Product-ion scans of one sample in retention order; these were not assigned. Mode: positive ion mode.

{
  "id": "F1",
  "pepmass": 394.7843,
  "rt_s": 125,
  "peaks": {"388.2050": 37,"380.1906": 39,"379.6930": 100,"379.1995": 58,"355.1602": 53,"323.8426": 41,"303.2128": 72,"302.6717": 38,"286.1874": 78,"241.0806": 55,"240.1339": 96,"226.1186": 100,"185.1655": 78,"175.1201": 52}
}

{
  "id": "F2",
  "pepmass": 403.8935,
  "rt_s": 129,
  "peaks": {"402.2097": 100,"394.1962": 29,"393.7004": 29,"390.2084": 31,"384.6916": 46,"372.6878": 34,"355.1632": 50,"338.1780": 45,"327.1300": 41,"226.1189": 61,"195.1134": 35,"186.1685": 31,"185.1659": 72,"175.1206": 39}
}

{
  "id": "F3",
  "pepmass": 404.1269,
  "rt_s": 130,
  "peaks": {"402.2079": 100,"394.8924": 54,"393.6970": 36,"393.1997": 25,"390.2103": 22,"372.6845": 30,"363.6747": 20,"355.1622": 22,"338.1826": 24,"333.1753": 49,"226.1189": 47,"216.0979": 41,"185.1653": 39,"175.1198": 48}
}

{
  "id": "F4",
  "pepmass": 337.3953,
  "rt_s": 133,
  "peaks": {"313.1869": 6,"282.1816": 7,"262.1593": 7,"261.1557": 100,"254.1861": 11,"244.1284": 16,"243.1445": 6,"228.1699": 16,"227.1140": 5,"201.1238": 21,"185.1664": 11,"183.1129": 14,"174.1339": 6,"173.1280": 25}
}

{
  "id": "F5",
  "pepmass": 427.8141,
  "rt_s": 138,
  "peaks": {"418.2399": 65,"403.8940": 70,"369.8708": 37,"357.1861": 41,"356.8580": 56,"355.1615": 42,"324.8395": 39,"318.1715": 65,"309.6806": 37,"246.1574": 56,"226.1191": 100,"216.0961": 37,"213.1603": 44,"185.1658": 96}
}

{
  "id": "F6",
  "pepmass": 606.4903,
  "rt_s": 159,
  "peaks": {"598.7715": 14,"598.2725": 26,"597.7713": 14,"562.2538": 15,"558.3141": 26,"557.8094": 64,"557.3096": 100,"549.7435": 14,"527.2910": 14,"524.1917": 15,"521.7904": 15,"504.7409": 16,"474.2428": 27,"455.7634": 15}
}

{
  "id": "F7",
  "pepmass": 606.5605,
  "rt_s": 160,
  "peaks": {"598.2747": 14,"597.7711": 19,"562.2477": 19,"561.7582": 13,"558.3124": 21,"557.8094": 80,"557.3089": 100,"548.7996": 16,"524.1933": 26,"521.7895": 26,"504.7383": 20,"474.2417": 11,"405.7354": 17,"357.2235": 16}
}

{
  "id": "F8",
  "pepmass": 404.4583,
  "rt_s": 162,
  "peaks": {"389.2244": 6,"371.2231": 7,"367.2106": 6,"344.2011": 6,"323.1960": 11,"269.0780": 9,"250.0951": 5,"230.1383": 10,"214.0203": 6,"213.0159": 100,"195.0046": 8,"164.9960": 11}
}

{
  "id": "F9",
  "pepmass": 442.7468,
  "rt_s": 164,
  "peaks": {"442.7480": 75,"434.7355": 25,"434.2350": 31,"399.2410": 8,"398.2402": 14,"385.7270": 15,"329.1968": 15,"328.6962": 39,"328.1941": 100,"292.7024": 33,"292.2025": 73,"257.1844": 10,"197.1469": 11,"183.1506": 19}
}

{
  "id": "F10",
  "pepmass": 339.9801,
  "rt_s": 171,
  "peaks": {"321.1740": 15,"320.1711": 57,"304.1492": 20,"303.1452": 100,"286.1189": 8,"275.1480": 7,"261.1249": 22,"260.1366": 6,"244.0957": 8,"225.1716": 8}
}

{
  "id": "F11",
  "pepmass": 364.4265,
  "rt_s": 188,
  "peaks": {"352.2333": 11,"342.1804": 6,"341.2659": 19,"341.1933": 5,"334.7961": 5,"329.2276": 4,"312.2036": 6,"271.1938": 5,"270.1921": 40,"254.1684": 16,"253.1659": 100,"211.1530": 8,"187.1079": 23,"185.1039": 6}
}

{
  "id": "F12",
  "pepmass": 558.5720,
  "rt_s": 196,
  "peaks": {"498.2835": 19,"497.2816": 100,"493.2531": 11,"480.2552": 27,"421.1702": 18,"410.2413": 11,"400.2266": 12,"357.1791": 15,"340.1977": 11,"335.7017": 14,"294.1168": 12,"293.1123": 54,"265.1190": 70,"228.1355": 10}
}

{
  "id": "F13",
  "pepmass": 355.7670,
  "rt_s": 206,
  "peaks": {"341.1927": 19,"340.8578": 27,"330.1973": 17,"329.1928": 100,"313.1682": 18,"312.1662": 68,"269.1616": 24,"243.1443": 22,"226.1187": 29,"215.1144": 23,"209.0925": 22,"184.1083": 16,"175.1199": 25,"169.1338": 43}
}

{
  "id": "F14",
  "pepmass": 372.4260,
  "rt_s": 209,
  "peaks": {"356.2240": 8,"355.8936": 13,"335.7139": 6,"332.2003": 11,"331.1971": 39,"313.1839": 9,"300.1913": 8,"245.1685": 16,"244.1656": 100,"226.1552": 12,"201.1243": 11,"187.1080": 14,"173.1275": 8,"159.1135": 6}
}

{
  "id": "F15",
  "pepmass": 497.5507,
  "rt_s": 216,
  "peaks": {"479.2599": 23,"442.2842": 36,"441.9505": 54,"397.7296": 23,"383.7324": 22,"369.2602": 62,"352.2335": 19,"348.1550": 19,"341.2657": 28,"315.1653": 19,"283.1290": 74,"270.1923": 54,"253.1663": 100,"182.0818": 51}
}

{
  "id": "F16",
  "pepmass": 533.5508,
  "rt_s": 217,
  "peaks": {"477.2393": 65,"476.7388": 100,"468.2359": 18,"467.7347": 38,"455.2126": 37,"385.1827": 22,"368.1559": 23,"367.1731": 19,"358.1597": 19,"356.1447": 42,"259.0932": 29,"257.1245": 49,"239.1139": 21,"227.1026": 28}
}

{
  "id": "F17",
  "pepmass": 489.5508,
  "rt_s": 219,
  "peaks": {"452.5064": 20,"389.7318": 21,"375.7337": 17,"369.2609": 54,"352.2335": 19,"348.1551": 15,"341.2658": 33,"339.2075": 19,"309.1554": 19,"283.1297": 54,"270.1922": 66,"265.1188": 19,"253.1662": 100,"182.0820": 55}
}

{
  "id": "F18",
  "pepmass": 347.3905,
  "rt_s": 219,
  "peaks": {"339.2058": 4,"321.1725": 11,"320.1722": 44,"304.1465": 20,"303.1451": 100,"298.1855": 6,"286.1162": 6,"278.1494": 4,"262.1283": 4,"261.1233": 13,"244.0976": 7,"225.1719": 6,"185.1032": 6,"183.1504": 6}
}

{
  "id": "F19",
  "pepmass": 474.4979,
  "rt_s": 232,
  "peaks": {"467.2611": 13,"465.2129": 10,"464.2229": 10,"456.2891": 10,"439.2661": 16,"409.2140": 24,"408.7208": 13,"371.2040": 22,"354.1753": 19,"328.2322": 11,"283.0600": 100,"257.1244": 12,"223.1064": 22,"186.1239": 15}
}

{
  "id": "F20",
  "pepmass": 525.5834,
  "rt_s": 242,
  "peaks": {"463.2547": 18,"426.7237": 18,"426.2247": 27,"390.1953": 30,"389.1921": 91,"366.6943": 39,"361.1976": 35,"352.6983": 21,"317.1606": 62,"303.1629": 100,"292.1411": 32,"245.1290": 27,"199.1441": 17,"171.1496": 21}
}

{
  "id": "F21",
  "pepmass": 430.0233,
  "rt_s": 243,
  "peaks": {"426.3184": 14,"426.2814": 16,"425.2900": 10,"369.2584": 19,"352.2335": 20,"341.2634": 13,"318.1481": 15,"303.1648": 10,"270.1923": 45,"254.1713": 22,"253.1659": 100,"221.0952": 11,"211.1525": 14,"169.0970": 10}
}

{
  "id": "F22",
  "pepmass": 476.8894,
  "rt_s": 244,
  "peaks": {"464.2545": 30,"441.2233": 38,"429.7466": 34,"413.2287": 34,"410.7218": 36,"346.6704": 33,"311.1736": 73,"294.1562": 100,"243.1438": 79,"226.1186": 45,"209.0918": 52,"197.1292": 53,"185.1290": 56,"169.1346": 53}
}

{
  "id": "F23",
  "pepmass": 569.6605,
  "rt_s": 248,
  "peaks": {"477.7431": 18,"477.2409": 42,"476.7398": 100,"467.7340": 18,"455.2135": 27,"417.2103": 12,"385.1834": 13,"368.1588": 12,"358.1590": 10,"356.1449": 39,"350.1436": 10,"257.1244": 25,"227.1028": 25,"199.1077": 18}
}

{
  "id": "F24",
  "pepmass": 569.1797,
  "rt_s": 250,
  "peaks": {"498.2659": 15,"477.7433": 23,"477.2408": 45,"476.7398": 100,"468.2336": 13,"467.7329": 18,"455.2122": 29,"385.1830": 13,"368.1568": 14,"367.1708": 17,"356.1451": 40,"257.1251": 33,"239.1134": 17,"227.1026": 23}
}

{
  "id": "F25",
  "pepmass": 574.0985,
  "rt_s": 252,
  "peaks": {"568.7988": 18,"380.2099": 14,"379.2086": 85,"359.1746": 16,"358.1721": 100,"351.2123": 26,"341.1449": 42,"309.1736": 19,"308.1716": 75,"280.1748": 14,"261.1194": 38,"244.0926": 17,"212.1030": 34,"209.1030": 13}
}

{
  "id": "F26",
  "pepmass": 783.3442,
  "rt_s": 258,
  "peaks": {"625.2838": 5,"458.2409": 4,"457.2387": 10,"425.3104": 5,"359.1743": 19,"358.1715": 100,"341.1445": 6,"327.2475": 6,"326.2440": 15,"283.1292": 4,"261.1194": 4,"242.1505": 10,"227.1761": 13,"226.1185": 14}
}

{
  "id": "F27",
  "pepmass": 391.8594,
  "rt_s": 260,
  "peaks": {"358.1705": 18,"341.1454": 26,"326.2437": 25,"324.2280": 10,"324.1196": 19,"261.1208": 8,"244.0937": 13,"243.1088": 12,"228.1786": 12,"227.1758": 100,"227.0673": 15,"226.1189": 21,"199.1807": 45,"198.1250": 9}
}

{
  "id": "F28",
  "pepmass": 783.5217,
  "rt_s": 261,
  "peaks": {"458.2426": 3,"457.2393": 9,"425.3106": 8,"397.3158": 3,"360.1765": 3,"359.1746": 17,"358.1717": 100,"341.1462": 6,"327.2467": 5,"326.2444": 26,"261.1192": 6,"227.1758": 14,"226.1191": 12,"199.1799": 2}
}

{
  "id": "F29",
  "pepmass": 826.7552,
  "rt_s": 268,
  "peaks": {"818.8984": 55,"818.4033": 36,"759.3710": 34,"733.3686": 48,"705.8634": 47,"705.3596": 63,"704.8629": 100,"553.3115": 100,"525.3189": 58,"470.2211": 46,"454.2430": 48,"341.1603": 34,"324.1346": 42,"244.1075": 50}
}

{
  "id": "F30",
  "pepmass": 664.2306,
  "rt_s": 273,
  "peaks": {"608.2985": 37,"607.7971": 68,"607.2945": 100,"598.7858": 19,"568.2964": 20,"524.7761": 18,"524.2770": 22,"519.2874": 18,"518.2333": 28,"467.7347": 25,"455.2108": 28,"356.1446": 44,"227.1029": 38,"211.1440": 19}
}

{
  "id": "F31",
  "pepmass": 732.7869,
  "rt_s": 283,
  "peaks": {"627.3203": 14,"626.8222": 40,"626.3201": 56,"585.2966": 10,"571.2805": 9,"570.7789": 32,"570.2790": 70,"569.7779": 100,"514.2614": 13,"326.2435": 14,"325.1859": 12,"213.1599": 50,"197.1300": 10,"185.1663": 9}
}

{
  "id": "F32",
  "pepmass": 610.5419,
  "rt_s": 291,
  "peaks": {"463.2173": 9,"394.1868": 5,"393.1845": 18,"392.1816": 100,"374.1712": 7,"298.1398": 4,"296.1329": 5,"295.1291": 11,"277.1180": 25,"228.1071": 7,"227.1025": 51,"219.1122": 3,"199.1074": 17,"191.1174": 4}
}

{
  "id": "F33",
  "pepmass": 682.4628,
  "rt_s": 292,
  "peaks": {"498.2650": 8,"476.7385": 21,"455.2140": 22,"412.2544": 10,"392.1815": 7,"385.1837": 12,"367.2338": 8,"356.1458": 16,"300.1739": 12,"299.1715": 100,"257.1243": 11,"254.1497": 7,"228.1347": 43,"227.1017": 8}
}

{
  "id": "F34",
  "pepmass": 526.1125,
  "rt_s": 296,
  "peaks": {"487.2549": 17,"417.7249": 38,"417.2238": 100,"375.1739": 19,"374.1706": 81,"372.7001": 21,"347.1929": 37,"277.1183": 17,"249.1236": 16,"242.1864": 17,"227.1030": 89,"219.1133": 22,"199.1081": 24,"191.1178": 32}
}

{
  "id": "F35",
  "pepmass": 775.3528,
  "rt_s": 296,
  "peaks": {"686.3080": 13,"620.3134": 12,"619.8120": 24,"619.3113": 35,"571.2825": 12,"563.7715": 16,"563.2709": 45,"562.7691": 80,"425.3112": 20,"417.2235": 14,"313.2309": 20,"312.2281": 100,"213.1602": 76,"185.1648": 13}
}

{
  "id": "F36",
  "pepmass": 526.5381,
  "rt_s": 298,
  "peaks": {"487.2545": 25,"460.2726": 20,"417.7242": 54,"417.2235": 100,"374.1711": 92,"372.6978": 30,"347.1908": 40,"277.1187": 19,"249.1233": 24,"242.1872": 28,"227.1025": 96,"201.0880": 20,"199.1091": 32,"191.1190": 31}
}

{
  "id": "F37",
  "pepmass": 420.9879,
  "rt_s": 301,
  "peaks": {"397.2810": 13,"369.2859": 14,"369.2117": 15,"355.1970": 20,"327.2029": 20,"299.2148": 20,"298.2128": 100,"256.1295": 43,"238.1194": 52,"228.1788": 14,"227.1758": 95,"199.1811": 60,"199.1091": 14,"181.0979": 19}
}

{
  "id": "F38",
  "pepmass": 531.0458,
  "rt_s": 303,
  "peaks": {"469.2387": 26,"422.2071": 37,"421.7059": 100,"390.2023": 12,"377.1817": 13,"374.1698": 37,"356.1554": 36,"338.1451": 16,"277.1179": 12,"267.1084": 23,"227.1129": 58,"219.1127": 17,"199.1088": 18,"191.1173": 15}
}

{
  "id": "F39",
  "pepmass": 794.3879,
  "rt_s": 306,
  "peaks": {"794.3955": 55,"639.8318": 14,"639.3314": 25,"638.8290": 42,"604.9885": 14,"604.6567": 17,"495.2594": 15,"425.2247": 14,"424.2214": 41,"312.1416": 26,"311.1390": 100,"284.1469": 16,"283.1443": 70,"260.1957": 14}
}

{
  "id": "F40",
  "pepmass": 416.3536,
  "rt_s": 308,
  "peaks": {"296.1484": 35,"292.1183": 27,"279.1230": 12,"278.1388": 100,"275.1079": 17,"274.1074": 69,"261.1122": 23,"260.1273": 12,"243.1013": 58,"215.1069": 45,"205.0855": 25,"194.1181": 22,"187.1113": 13,"177.0920": 16}
}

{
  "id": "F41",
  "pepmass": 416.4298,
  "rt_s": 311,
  "peaks": {"296.1480": 48,"292.1180": 21,"279.1420": 14,"279.1225": 16,"278.1384": 100,"275.1111": 23,"274.1067": 74,"261.1112": 32,"260.1286": 20,"243.1024": 59,"215.1069": 43,"205.0868": 16,"194.1189": 29,"187.1126": 15}
}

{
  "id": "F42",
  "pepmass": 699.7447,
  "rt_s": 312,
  "peaks": {"608.2968": 30,"607.7971": 62,"607.2950": 100,"598.7862": 15,"598.2885": 15,"541.2708": 15,"536.2740": 18,"518.2328": 14,"467.7339": 11,"455.2126": 15,"356.1450": 22,"320.1129": 14,"227.1027": 10,"199.1087": 10}
}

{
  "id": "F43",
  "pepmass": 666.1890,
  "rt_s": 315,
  "peaks": {"611.3142": 16,"574.8132": 12,"574.3114": 32,"573.8105": 60,"512.2454": 27,"501.2785": 25,"500.7783": 57,"500.2779": 100,"443.7328": 12,"441.2069": 16,"389.2392": 13,"332.1969": 12,"313.1518": 11,"185.1288": 11}
}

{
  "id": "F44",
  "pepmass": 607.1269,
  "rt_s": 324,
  "peaks": {"496.2766": 15,"495.2740": 67,"451.2459": 11,"450.7401": 15,"437.7310": 10,"402.7140": 12,"402.2171": 14,"392.2181": 44,"383.1946": 24,"382.1905": 100,"295.1656": 16,"251.1507": 10,"211.1443": 23,"183.1499": 20}
}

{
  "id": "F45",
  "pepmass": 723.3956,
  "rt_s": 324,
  "peaks": {"718.3502": 21,"628.8367": 12,"605.2668": 31,"501.2734": 16,"497.2401": 17,"452.2414": 12,"451.7379": 19,"445.2486": 19,"444.2448": 100,"426.2336": 13,"355.1968": 37,"327.2029": 38,"256.1295": 41,"238.1184": 19}
}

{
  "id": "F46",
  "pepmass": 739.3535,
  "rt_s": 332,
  "peaks": {"568.2974": 20,"525.3386": 22,"480.3171": 17,"476.7393": 30,"455.2130": 45,"413.2576": 23,"412.2547": 100,"385.1828": 19,"384.2601": 22,"356.1445": 28,"341.2184": 63,"299.1718": 54,"227.1758": 41,"199.1810": 21}
}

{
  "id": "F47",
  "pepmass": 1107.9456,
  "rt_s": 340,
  "peaks": {"615.3893": 9,"571.3972": 10,"458.3699": 9,"457.3661": 38,"440.3597": 31,"439.3563": 100,"423.3559": 8,"422.3488": 16,"421.3461": 53,"403.3351": 6,"339.0920": 9,"295.1017": 10,"259.0825": 10,"163.0603": 11}
}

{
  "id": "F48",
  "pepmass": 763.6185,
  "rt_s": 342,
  "peaks": {"658.3606": 14,"657.3593": 34,"544.2759": 31,"534.2911": 32,"516.2806": 12,"510.2901": 12,"473.2392": 19,"388.2278": 25,"387.2233": 100,"376.1878": 23,"316.1651": 23,"282.1812": 33,"229.1181": 11,"169.0973": 18}
}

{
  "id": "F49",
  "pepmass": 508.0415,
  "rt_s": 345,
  "peaks": {"489.2488": 5,"410.1998": 5,"393.1997": 6,"392.1949": 15,"360.1906": 22,"323.1357": 5,"264.1427": 5,"263.1405": 34,"246.1312": 12,"245.1291": 100,"218.1360": 8,"217.1346": 64}
}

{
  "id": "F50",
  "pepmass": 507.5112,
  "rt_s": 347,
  "peaks": {"410.2065": 5,"393.2002": 5,"392.1969": 15,"361.1970": 6,"360.1926": 17,"264.1423": 6,"263.1381": 24,"246.1315": 12,"245.1288": 66,"228.1785": 20,"227.1765": 100,"218.1364": 7,"217.1340": 66}
}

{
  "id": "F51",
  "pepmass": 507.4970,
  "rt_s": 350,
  "peaks": {"410.2072": 9,"393.2022": 4,"392.1958": 20,"361.1955": 8,"360.1923": 24,"264.1425": 8,"263.1382": 38,"246.1326": 18,"245.1284": 100,"228.1791": 5,"227.1760": 23,"218.1370": 10,"217.1339": 60}
}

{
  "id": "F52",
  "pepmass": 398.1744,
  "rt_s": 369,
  "peaks": {"378.1377": 6,"292.1175": 9,"279.1422": 21,"278.1389": 100,"276.1236": 11,"275.1113": 6,"274.1071": 8,"264.0675": 7,"261.1121": 15,"260.1277": 10,"215.1067": 25,"204.1024": 16,"187.1131": 6,"172.0975": 29}
}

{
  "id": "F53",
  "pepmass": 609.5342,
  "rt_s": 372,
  "peaks": {"607.2994": 8,"554.7811": 22,"554.2815": 53,"553.7786": 100,"550.3330": 7,"545.5421": 7,"539.3016": 8,"419.2264": 16,"401.2160": 7,"398.1580": 13,"316.1829": 12,"261.1603": 9}
}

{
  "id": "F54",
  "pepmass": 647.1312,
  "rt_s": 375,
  "peaks": {"644.8404": 10,"573.2491": 12,"473.3110": 32,"445.3160": 15,"361.2310": 25,"360.2281": 96,"326.2447": 14,"248.1477": 17,"247.1443": 100,"245.1321": 11,"244.1297": 60,"227.1762": 18,"219.1496": 32,"213.1604": 12}
}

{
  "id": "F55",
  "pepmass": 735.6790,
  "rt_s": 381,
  "peaks": {"733.3921": 22,"732.3936": 22,"729.3953": 40,"728.8918": 41,"728.3859": 51,"680.3927": 27,"629.3281": 38,"628.2985": 38,"625.8182": 22,"559.7945": 21,"559.2950": 29,"351.2029": 32,"323.2096": 26,"279.1354": 100}
}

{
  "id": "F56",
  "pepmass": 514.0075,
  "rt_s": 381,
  "peaks": {"426.2343": 44,"398.2397": 18,"355.1972": 65,"327.2028": 61,"299.2159": 22,"298.2127": 100,"276.1344": 59,"256.1291": 73,"238.1188": 40,"227.1758": 96,"205.0976": 87,"199.1809": 54,"199.1085": 17,"188.0712": 95}
}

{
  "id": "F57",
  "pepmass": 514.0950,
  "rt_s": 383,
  "peaks": {"426.2337": 44,"398.2391": 22,"397.2794": 19,"356.2005": 18,"355.1971": 71,"327.2023": 68,"298.2130": 100,"276.1347": 55,"256.1295": 73,"238.1191": 41,"227.1759": 93,"205.0976": 80,"199.1811": 50,"188.0711": 91}
}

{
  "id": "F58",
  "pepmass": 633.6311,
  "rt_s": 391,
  "peaks": {"487.2714": 11,"486.2709": 48,"430.2516": 12,"429.2482": 51,"402.2602": 14,"401.2546": 37,"318.1802": 38,"317.1697": 26,"316.1645": 100,"282.1820": 41,"245.1280": 82,"217.1333": 26,"205.0973": 12,"169.0976": 14}
}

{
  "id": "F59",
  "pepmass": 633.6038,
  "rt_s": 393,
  "peaks": {"487.2710": 17,"486.2704": 44,"430.2516": 11,"429.2484": 39,"402.2585": 14,"401.2550": 32,"318.1814": 23,"317.1690": 20,"316.1652": 100,"283.1854": 9,"282.1823": 31,"245.1283": 66,"217.1344": 23,"205.0974": 15}
}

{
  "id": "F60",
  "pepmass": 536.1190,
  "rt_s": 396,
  "peaks": {"492.3165": 22,"393.2487": 36,"391.1971": 100,"381.2491": 23,"374.1714": 73,"367.2327": 28,"353.2542": 39,"294.1447": 22,"277.1194": 35,"276.1347": 43,"268.1658": 74,"226.1187": 75,"211.1451": 32,"183.1499": 22}
}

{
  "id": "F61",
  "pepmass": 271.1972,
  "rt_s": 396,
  "peaks": {"254.0538": 16,"253.0493": 48,"244.0688": 13,"243.0658": 100,"229.0485": 8,"225.0562": 8,"216.0747": 20,"215.0708": 91,"213.0530": 8,"200.0475": 8,"197.0601": 17,"183.0447": 8,"173.0590": 10,"153.0184": 13}
}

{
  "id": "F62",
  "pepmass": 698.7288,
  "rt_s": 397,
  "peaks": {"559.5074": 7,"437.7278": 5,"356.2166": 8,"344.1997": 10,"343.1972": 100,"328.2218": 6,"326.1723": 8,"302.1464": 8,"246.1453": 8,"243.1338": 25,"226.1270": 7,"225.1235": 14,"212.1033": 20}
}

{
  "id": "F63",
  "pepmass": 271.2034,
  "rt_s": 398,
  "peaks": {"254.0524": 9,"253.0495": 46,"244.0693": 16,"243.0658": 91,"241.0499": 5,"229.0513": 7,"227.0696": 5,"225.0563": 14,"216.0741": 14,"215.0706": 100,"211.0386": 6,"197.0601": 15,"169.0639": 6,"153.0188": 7}
}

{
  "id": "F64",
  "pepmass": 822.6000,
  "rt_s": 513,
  "peaks": {"586.2233": 22,"585.2204": 72,"568.2138": 12,"567.2112": 36,"530.1808": 9,"398.1740": 14,"380.1636": 17,"311.1070": 22,"294.1358": 18,"294.1016": 13,"293.1315": 86,"293.0977": 100,"237.1122": 10,"236.1106": 49}
}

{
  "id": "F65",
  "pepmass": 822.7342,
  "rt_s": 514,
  "peaks": {"586.2245": 23,"585.2218": 76,"568.2121": 10,"567.2098": 41,"530.1808": 10,"398.1735": 13,"380.1636": 14,"311.1076": 15,"294.1348": 19,"294.1001": 9,"293.1318": 82,"293.0977": 100,"237.1135": 11,"236.1108": 53}
}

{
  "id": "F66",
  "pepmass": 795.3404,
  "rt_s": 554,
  "peaks": {"399.1771": 5,"398.1739": 27,"382.1662": 3,"381.1661": 9,"380.1627": 22,"295.1296": 7,"294.1341": 21,"293.1317": 100,"254.1208": 3,"239.1082": 2,"238.1063": 8,"237.1130": 13,"236.1105": 82}
}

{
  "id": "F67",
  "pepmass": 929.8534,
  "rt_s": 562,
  "peaks": {"914.5259": 6,"599.3906": 19,"443.3754": 11,"442.3764": 31,"441.3723": 100,"425.3696": 6,"424.3634": 27,"423.3609": 78,"406.3544": 9,"405.3512": 11,"383.3303": 9,"365.3181": 6,"217.1945": 8,"203.1802": 13}
}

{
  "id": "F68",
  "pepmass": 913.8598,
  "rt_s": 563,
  "peaks": {"600.3963": 9,"599.3923": 16,"443.3785": 8,"442.3742": 29,"441.3722": 100,"424.3647": 32,"423.3611": 90,"405.3504": 14,"305.0865": 15,"287.0750": 9,"233.1890": 7,"221.1896": 11,"217.1948": 7,"203.1798": 7}
}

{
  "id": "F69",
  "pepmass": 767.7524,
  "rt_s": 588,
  "peaks": {"599.3915": 10,"442.3759": 29,"441.3721": 80,"425.3688": 7,"424.3645": 30,"423.3612": 100,"405.3506": 15,"383.3299": 8,"382.1774": 9,"293.1306": 8,"233.1906": 11,"221.1895": 11,"217.1956": 13,"203.1795": 16}
}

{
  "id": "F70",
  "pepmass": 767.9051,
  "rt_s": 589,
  "peaks": {"600.3961": 7,"599.3928": 12,"442.3759": 23,"441.3719": 88,"424.3638": 32,"423.3615": 100,"405.3501": 12,"383.3305": 9,"247.2044": 8,"233.1895": 9,"221.1904": 9,"217.1958": 7,"215.1793": 9,"203.1794": 10}
}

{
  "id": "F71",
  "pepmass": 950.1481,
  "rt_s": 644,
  "peaks": {"932.5956": 19,"931.5936": 35,"913.5772": 21,"475.3013": 17,"458.2968": 34,"457.2937": 100,"439.2827": 46,"381.2416": 14,"305.1743": 16,"287.1642": 22,"211.1679": 38,"193.1597": 19,"185.1315": 16,"165.1275": 17}
}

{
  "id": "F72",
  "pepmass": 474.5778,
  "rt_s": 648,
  "peaks": {"457.3134": 36,"456.3099": 100,"439.3030": 17,"438.2993": 46,"420.2884": 10,"394.3096": 23,"368.2939": 27,"361.2208": 12,"360.2167": 37,"342.2055": 14,"332.2219": 26,"224.1282": 17,"209.1336": 10,"199.1485": 14}
}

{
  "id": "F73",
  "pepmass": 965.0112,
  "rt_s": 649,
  "peaks": {"476.3264": 4,"475.3239": 30,"474.3214": 100,"458.3161": 3,"457.3135": 17,"456.3105": 56,"439.2993": 4,"438.2994": 13,"420.2888": 3,"394.3088": 2,"378.2263": 4,"368.2945": 3,"360.2158": 5,"332.2207": 2}
}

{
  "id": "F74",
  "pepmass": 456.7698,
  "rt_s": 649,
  "peaks": {"378.2240": 72,"360.2165": 56,"337.2158": 49,"311.2356": 50,"297.1870": 47,"287.1632": 100,"224.1282": 50,"217.1211": 48,"211.1491": 61,"209.1298": 62,"185.1344": 85,"183.1175": 62,"165.1266": 47}
}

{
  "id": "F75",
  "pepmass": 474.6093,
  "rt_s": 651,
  "peaks": {"457.3132": 40,"456.3091": 100,"439.3027": 30,"439.2823": 14,"438.2991": 51,"420.2899": 13,"394.3088": 23,"368.2936": 34,"361.2189": 12,"360.2155": 50,"342.2055": 20,"332.2208": 32,"224.1279": 16,"209.1329": 11}
}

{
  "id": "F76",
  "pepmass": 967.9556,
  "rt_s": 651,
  "peaks": {"476.3273": 8,"475.3231": 30,"474.3203": 100,"458.3179": 5,"457.3129": 20,"456.3098": 52,"439.2987": 5,"438.2984": 15,"420.2890": 3,"394.3098": 2,"378.2263": 4,"368.2932": 2,"360.2157": 4,"332.2237": 3}
}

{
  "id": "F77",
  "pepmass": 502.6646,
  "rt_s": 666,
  "peaks": {"485.3474": 7,"484.3409": 19,"407.2619": 17,"406.2589": 41,"379.2671": 12,"378.2634": 59,"350.2297": 6,"273.1484": 7,"270.1693": 11,"205.1584": 7,"202.1071": 25,"187.1475": 6,"161.0997": 14,"160.0974": 100}
}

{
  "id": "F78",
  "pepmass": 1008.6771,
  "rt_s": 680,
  "peaks": {"547.2374": 5,"530.2194": 3,"529.2198": 3,"518.3733": 9,"517.3688": 51,"517.3029": 5,"516.3671": 100,"516.2990": 26,"515.2966": 71,"511.2206": 3,"439.2824": 6,"343.1942": 3,"301.0566": 4,"291.1595": 3}
}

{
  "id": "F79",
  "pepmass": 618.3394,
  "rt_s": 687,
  "peaks": {"618.3410": 100,"602.3269": 4,"600.3235": 8,"564.8525": 4,"545.9850": 4,"523.2476": 6,"522.2462": 28,"513.2757": 6,"492.3078": 6,"424.1726": 4,"347.1350": 5,"346.1277": 7}
}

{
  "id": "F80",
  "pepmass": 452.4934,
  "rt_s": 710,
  "peaks": {"313.2634": 4,"312.2611": 23,"311.2580": 100,"281.2668": 4,"280.2629": 16,"237.2211": 2,"216.0624": 2,"173.0211": 1}
}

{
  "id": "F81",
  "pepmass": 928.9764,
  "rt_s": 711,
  "peaks": {"474.2579": 11,"453.2802": 17,"452.2756": 100,"436.2728": 5,"435.2689": 4,"434.2655": 21,"391.2236": 8,"312.2614": 16,"311.2575": 89,"280.2636": 7,"216.0624": 5}
}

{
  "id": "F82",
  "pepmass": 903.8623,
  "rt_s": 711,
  "peaks": {"821.1470": 3,"454.2833": 4,"453.2793": 30,"452.2758": 100,"435.2684": 7,"434.2654": 20,"392.2294": 3,"391.2242": 8,"312.2616": 17,"311.2575": 65,"281.2661": 3,"280.2616": 7,"216.0630": 4}
}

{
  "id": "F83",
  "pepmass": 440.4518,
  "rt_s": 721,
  "peaks": {"300.2610": 25,"299.2579": 100,"268.2621": 12}
}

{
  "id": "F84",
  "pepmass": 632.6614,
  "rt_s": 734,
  "peaks": {"614.3493": 18,"597.3412": 13,"596.3381": 18,"578.3263": 14,"560.3145": 7,"460.2131": 13,"442.2041": 19,"424.1928": 8,"396.1985": 8,"296.1313": 10,"278.1208": 27,"251.1294": 15,"250.1256": 100,"222.0943": 16}
}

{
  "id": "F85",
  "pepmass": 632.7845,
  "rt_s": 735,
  "peaks": {"615.3542": 9,"614.3480": 18,"597.3429": 10,"596.3389": 31,"578.3292": 15,"560.3180": 12,"460.2141": 15,"442.2040": 22,"424.1915": 12,"396.1970": 9,"278.1207": 37,"251.1289": 15,"250.1260": 100,"222.0946": 13}
}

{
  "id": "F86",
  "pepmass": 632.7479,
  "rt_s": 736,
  "peaks": {"615.3516": 12,"614.3498": 15,"597.3412": 10,"596.3391": 26,"578.3292": 16,"560.3184": 16,"460.2147": 19,"442.2036": 19,"424.1941": 10,"396.1977": 9,"278.1210": 31,"251.1285": 15,"250.1261": 100,"222.0945": 14}
}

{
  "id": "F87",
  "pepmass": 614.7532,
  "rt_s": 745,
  "peaks": {"597.3422": 18,"596.3396": 33,"579.3310": 9,"578.3272": 17,"478.2939": 11,"460.2130": 18,"442.2053": 15,"396.2015": 9,"372.2000": 16,"354.1879": 18,"278.1205": 37,"268.1373": 11,"251.1302": 18,"250.1257": 100}
}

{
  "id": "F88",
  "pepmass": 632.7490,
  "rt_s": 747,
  "peaks": {"615.3536": 11,"614.3509": 28,"597.3429": 13,"596.3404": 32,"579.3318": 8,"578.3288": 20,"460.2148": 18,"442.2039": 10,"414.2091": 7,"372.1989": 12,"354.1884": 12,"278.1211": 24,"251.1295": 14,"250.1266": 100}
}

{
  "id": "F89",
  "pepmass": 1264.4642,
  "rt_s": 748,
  "peaks": {"617.3529": 3,"616.3524": 11,"615.3536": 40,"614.3500": 100,"599.3396": 2,"598.3416": 7,"597.3427": 29,"596.3397": 73,"579.3330": 3,"578.3290": 10,"560.3176": 4,"460.2142": 3,"278.1208": 3,"250.1254": 4}
}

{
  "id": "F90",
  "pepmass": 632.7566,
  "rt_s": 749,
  "peaks": {"615.3528": 14,"614.3491": 32,"597.3423": 15,"596.3396": 38,"579.3300": 9,"578.3279": 21,"460.2138": 20,"442.2036": 11,"372.1984": 12,"354.1878": 12,"278.1206": 23,"266.1205": 8,"251.1286": 15,"250.1261": 100}
}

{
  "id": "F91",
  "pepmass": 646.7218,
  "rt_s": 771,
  "peaks": {"629.3680": 15,"628.3654": 28,"611.3585": 19,"610.3545": 45,"592.3433": 37,"574.3334": 15,"474.2288": 26,"456.2194": 13,"428.2231": 15,"386.2142": 14,"278.1203": 19,"268.1354": 14,"251.1283": 16,"250.1260": 100}
}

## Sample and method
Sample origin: Sorangium cellulosum
MS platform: maXis 4G
Study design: Method development for SPL-MS2, a data acquisition approach for LC-MS2 of myxobacterial extracts, compared with standard auto-MS2. Two Sorangium cellulosum strains were grown in several media, and extracts pooled from three biological replicates were measured in technical triplicate, together with medium blanks.
Extract: culture extract
Medium: M medium
Method: SPL-MS2
Strain: So ceGT47
Study: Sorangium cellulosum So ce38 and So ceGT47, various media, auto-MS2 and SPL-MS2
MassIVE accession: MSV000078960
